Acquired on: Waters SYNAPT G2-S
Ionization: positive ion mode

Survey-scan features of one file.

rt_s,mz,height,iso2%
497,119.079,1.6e2,-
497,92.959,1.5e2,-
498,162.085,2.1e2,-
498,199.144,1.7e2,-
498,218.926,1.7e2,-
498,168.992,1.5e2,-
498,153.086,1.5e2,-
499,194.112,3.8e2,-
499,269.098,2.4e2,-
499,115.957,1.7e2,-
500,190.929,3.7e2,-
500,105.063,3.2e2,-
500,217.953,2.0e2,-
500,222.124,1.6e2,-
500,159.113,1.6e2,-
500,214.138,1.6e2,-
500,154.977,9.7e1,-
501,124.950,1.8e2,-
501,105.947,1.8e2,-
502,301.074,4.3e2,-
502,157.996,1.3e2,-
503,182.957,4.1e2,-
503,255.117,3.4e2,-
503,199.176,2.6e2,-
503,116.970,2.2e2,-
503,138.983,2.2e2,-
503,151.105,1.2e2,-
503,222.956,1.1e2,-
505,161.054,3.5e2,-
505,184.879,2.7e2,-
508,91.014,3.4e2,-
508,183.108,3.2e2,-
508,179.059,2.3e2,-
508,138.966,1.5e2,-
508,205.118,1.0e2,-
509,258.054,3.2e2,-
509,261.130,2.6e2,-
509,127.973,2.0e2,-
509,109.094,1.6e2,-
509,357.173,1.4e2,-
509,138.980,1.3e2,-
510,163.070,3.5e2,-
510,170.091,2.3e2,-
510,227.034,2.1e2,-
510,105.999,1.3e2,-
510,146.975,1.3e2,-
510,240.091,1.2e2,-
511,201.883,1.8e2,-
511,236.936,1.7e2,-
511,99.505,1.5e2,-
511,230.887,1.4e2,-
512,296.019,2.8e2,-
512,121.058,2.4e2,-
513,183.038,4.0e2,-
513,175.107,1.5e2,-
513,115.973,1.4e2,-
513,110.014,1.3e2,-
514,195.095,1.5e2,-
514,117.953,1.4e2,-
514,102.947,1.3e2,-
515,265.140,3.0e2,-
515,119.079,2.2e2,-
515,118.080,1.9e2,-
516,287.182,2.6e2,-
516,114.964,2.2e2,-
516,197.124,2.0e2,-
516,91.047,1.5e2,-
516,293.110,1.3e2,-
518,236.982,4.1e2,-
518,413.277,2.4e2,-
518,172.128,1.7e2,-
518,243.119,1.7e2,-
518,158.089,1.1e2,-
521,282.037,1.9e2,-
521,151.915,1.8e2,-
522,176.925,1.9e2,-
522,159.057,1.6e2,-
522,171.092,1.4e2,-
522,317.052,1.2e2,-
523,192.943,2.8e2,-
523,281.099,1.7e2,-
524,140.991,2.1e2,-
524,269.135,2.0e2,-
524,135.986,2.0e2,-
524,174.123,1.7e2,-
524,149.090,1.1e2,-
524,158.955,8.5e1,-
526,251.015,3.4e2,-
526,161.072,2.7e2,-
526,249.145,1.6e2,-
526,198.058,1.1e2,-
526,192.097,1.1e2,-
527,281.052,3.5e2,-
527,125.981,2.0e2,-
527,102.947,1.1e2,-
529,101.053,2.0e2,-
529,117.952,1.7e2,-
529,176.103,1.3e2,-
530,183.109,4.0e2,-
530,192.142,2.6e2,-
530,135.074,1.7e2,-
530,163.107,1.4e2,-
533,185.112,2.6e2,-
533,179.084,2.4e2,-
533,116.970,2.1e2,-
533,109.962,2.0e2,-
535,214.914,3.6e2,-
535,219.053,2.4e2,-
535,91.047,1.7e2,-
535,367.178,1.6e2,-
535,280.992,1.4e2,-
535,121.040,1.1e2,-
536,183.106,1.5e2,-
537,432.318,4.4e2,-
537,124.080,3.3e2,-
537,268.019,2.2e2,-
539,151.051,4.2e2,-
539,118.025,3.6e2,-
539,139.033,3.2e2,-
539,329.139,3.0e2,-
539,90.500,2.6e2,-
539,111.961,2.3e2,-
539,105.064,1.6e2,-
540,217.953,3.3e2,-
540,175.070,2.5e2,-
540,279.154,2.3e2,-
540,124.949,2.2e2,-
540,140.062,2.0e2,-
540,223.088,1.4e2,-
540,206.186,1.2e2,-
541,143.975,1.7e2,-
541,232.986,1.7e2,-
541,944.383,1.4e2,-
542,308.205,3.0e2,-
542,284.236,2.1e2,-
542,170.090,2.1e2,-
542,255.155,2.0e2,-
542,123.074,1.7e2,-
542,171.095,1.5e2,-
542,135.986,1.5e2,-
542,102.947,1.4e2,-
542,161.007,1.4e2,-
542,487.206,1.4e2,-
543,471.231,3.4e2,-
543,92.959,2.4e2,-
543,167.912,2.0e2,-
546,125.979,3.0e2,-
546,193.115,2.0e2,-
546,101.957,1.0e2,-
547,329.196,3.8e2,-
547,127.973,1.4e2,-
548,413.273,3.4e2,-
548,151.918,2.9e2,-
548,269.134,2.7e2,-
548,235.127,1.5e2,-
548,230.888,1.4e2,-
548,144.133,3.3e2,-
548,261.130,1.9e2,-
548,236.934,1.8e2,-
550,301.199,3.3e2,-
550,81.063,2.2e2,-
550,147.110,1.8e2,-
550,181.927,1.7e2,-
551,359.205,3.1e2,-
551,192.944,2.3e2,-
551,222.125,2.0e2,-
552,142.960,4.2e2,-
552,177.123,3.7e2,-
552,447.301,3.5e2,-
552,170.991,3.3e2,-
552,237.143,2.6e2,-
552,251.158,1.2e2,-
554,99.505,3.0e2,-
554,415.238,2.2e2,-
554,175.072,1.6e2,-
554,121.094,1.0e2,-
555,236.161,3.9e2,-
555,163.035,3.6e2,-
555,172.971,2.3e2,-
555,135.986,1.9e2,-
555,240.091,1.3e2,-
555,193.117,1.3e2,-
558,291.157,3.4e2,-
558,137.958,3.2e2,-
558,284.295,2.5e2,-
558,117.928,1.1e2,-
559,185.110,2.6e2,-
559,117.953,1.6e2,-
559,131.945,2.5e2,-
559,182.185,2.5e2,-
559,149.092,1.9e2,-
559,448.319,1.7e2,-
559,115.972,1.3e2,-
560,114.964,2.5e2,-
560,101.052,1.7e2,-
560,155.064,1.7e2,-
560,109.963,1.3e2,-
561,257.171,4.1e2,-
561,145.096,2.1e2,-
561,219.132,1.6e2,-
562,236.165,3.4e2,-
562,181.928,2.2e2,-
562,97.956,2.1e2,-
562,241.880,2.1e2,-
562,432.320,2.0e2,-
562,225.909,1.4e2,-
562,82.006,1.2e2,-
564,174.144,3.2e2,-
564,275.115,3.1e2,-
564,181.105,2.3e2,-
565,156.884,1.7e2,-
565,230.888,1.7e2,-
565,142.981,1.3e2,-
565,251.124,1.2e2,-
567,165.986,2.3e2,-
567,90.500,2.0e2,-
567,145.029,2.0e2,-
567,243.882,2.0e2,-
567,412.285,1.5e2,-
567,114.085,1.3e2,-
568,412.293,3.9e2,-
568,179.059,2.4e2,-
568,116.969,1.6e2,-
568,414.277,9.8e1,-
571,135.074,2.5e2,-
571,197.123,2.1e2,-
571,279.155,2.0e2,-
573,245.134,3.1e2,-
573,140.991,2.5e2,-
573,271.148,1.7e2,-
574,124.080,3.4e2,-
574,313.181,2.1e2,-
574,309.186,2.0e2,-
574,174.123,1.5e2,-
574,201.883,1.4e2,-
575,131.079,2.0e2,-
575,318.153,1.8e2,-
575,413.141,1.0e2,-
577,99.962,3.6e2,-
577,285.130,1.4e2,-
577,162.095,1.4e2,-
577,395.210,1.3e2,-
579,130.960,3.8e2,-
579,191.101,2.6e2,-
579,249.147,2.2e2,-
579,119.078,2.1e2,-
579,209.924,1.8e2,-
579,327.181,1.7e2,-
579,187.121,1.5e2,-
579,197.127,1.3e2,-
580,97.954,3.0e2,-
580,143.974,2.4e2,-
580,118.080,2.4e2,-
580,102.006,2.1e2,-
580,126.953,1.9e2,-
580,299.116,1.9e2,-
580,185.878,1.3e2,-
580,121.095,1.3e2,-
580,273.109,1.1e2,-
581,193.154,4.4e2,-
581,103.949,4.2e2,-
581,149.018,3.3e2,-
581,211.165,2.1e2,-
581,173.091,1.9e2,-
581,172.128,1.8e2,-
581,357.176,1.8e2,-
583,285.290,3.1e2,-
583,117.952,2.2e2,-
583,235.167,2.2e2,-
583,507.267,1.9e2,-
583,112.960,1.5e2,-
583,284.296,1.4e2,-
584,112.949,4.0e2,-
584,266.150,2.8e2,-
584,175.142,2.6e2,-
584,339.179,2.4e2,-
584,313.164,2.1e2,-
584,172.972,1.9e2,-
584,207.134,1.8e2,-
584,271.186,1.8e2,-
584,175.070,1.7e2,-
584,351.260,1.4e2,-
584,368.276,9.8e1,-
584,243.881,2.6e2,-
584,500.388,2.5e2,-
584,138.973,1.1e2,-
584,295.151,1.0e2,-
585,133.057,3.5e2,-
585,194.111,3.0e2,-
585,413.271,2.7e2,-
585,249.144,2.5e2,-
585,251.158,2.2e2,-
585,261.142,1.5e2,-
585,211.127,2.9e2,-
585,90.500,2.5e2,-
585,179.137,1.7e2,-
585,331.210,1.4e2,-
586,158.091,2.0e2,-
586,277.102,1.5e2,-
586,228.227,1.2e2,-
586,138.983,1.0e2,-
587,288.290,2.8e2,-
587,114.084,2.3e2,-
587,197.911,1.7e2,-
587,279.157,1.2e2,-
588,143.953,2.8e2,-
588,181.929,1.9e2,-
588,177.124,1.8e2,-
588,441.305,1.2e2,-
589,184.880,4.4e2,-
589,337.212,3.1e2,-
589,219.052,2.8e2,-
589,114.965,2.3e2,-
589,235.130,1.7e2,-
589,191.100,1.4e2,-
589,285.097,1.4e2,-
590,309.207,3.4e2,-
590,357.174,3.0e2,-
590,94.959,2.7e2,-
590,193.157,2.6e2,-
590,253.138,2.1e2,-
590,100.503,2.1e2,-
590,431.267,1.7e2,-
590,179.103,1.1e2,-
592,137.958,4.2e2,-
592,302.079,1.2e2,-
593,209.111,4.3e2,-
593,191.937,1.1e2,-
596,151.104,3.7e2,-
598,279.178,4.3e2,-
598,412.290,3.3e2,-
598,173.092,3.0e2,-
598,200.233,3.0e2,-
598,109.094,3.0e2,-
600,414.275,3.2e2,-
600,177.086,2.7e2,-
602,345.204,2.4e2,-
604,213.142,3.2e2,-
604,606.313,2.6e2,-
604,191.935,1.6e2,-
604,371.192,1.1e2,-
605,112.961,1.4e2,-
605,131.944,1.0e2,-
609,413.270,3.0e2,-
609,381.184,2.4e2,-
609,229.157,1.1e2,-
609,219.134,3.7e2,-
609,195.908,2.2e2,-
609,413.143,1.9e2,-
609,192.142,1.7e2,-
609,236.169,1.6e2,-
609,381.260,1.6e2,-
610,138.966,1.9e2,-
610,472.351,1.9e2,-
610,165.988,1.2e2,-
611,315.159,2.9e2,-
611,87.997,2.9e2,-
611,125.958,2.2e2,-
611,249.146,1.9e2,-
611,163.106,1.9e2,-
611,279.154,1.6e2,-
611,185.112,1.4e2,-
612,433.322,3.9e2,-
612,351.262,3.6e2,-
612,343.212,3.5e2,-
612,236.163,1.9e2,-
612,199.145,1.7e2,-
612,116.970,1.6e2,-
612,309.173,1.1e2,-
613,453.243,2.5e2,-
613,219.137,2.2e2,-
613,179.139,2.0e2,-
613,440.222,2.0e2,-
613,97.984,2.0e2,-
613,181.118,1.9e2,-
613,172.972,1.7e2,-
613,267.154,1.5e2,-
614,221.149,3.2e2,-
614,233.075,3.2e2,-
614,397.275,2.6e2,-
614,312.326,2.2e2,-
614,288.291,2.1e2,-
614,213.106,1.8e2,-
614,291.158,1.6e2,-
615,381.186,3.2e2,-
615,265.176,3.0e2,-
615,263.161,2.1e2,-
615,165.985,2.0e2,-
615,145.948,1.3e2,-
616,184.880,4.3e2,-
616,489.286,2.5e2,-
616,105.947,2.3e2,-
616,94.958,2.0e2,-
616,295.197,1.9e2,-
616,230.243,1.8e2,-
616,267.192,1.7e2,-
616,146.974,1.5e2,-
616,114.965,1.4e2,-
616,352.197,1.2e2,-
616,327.120,9.4e1,-
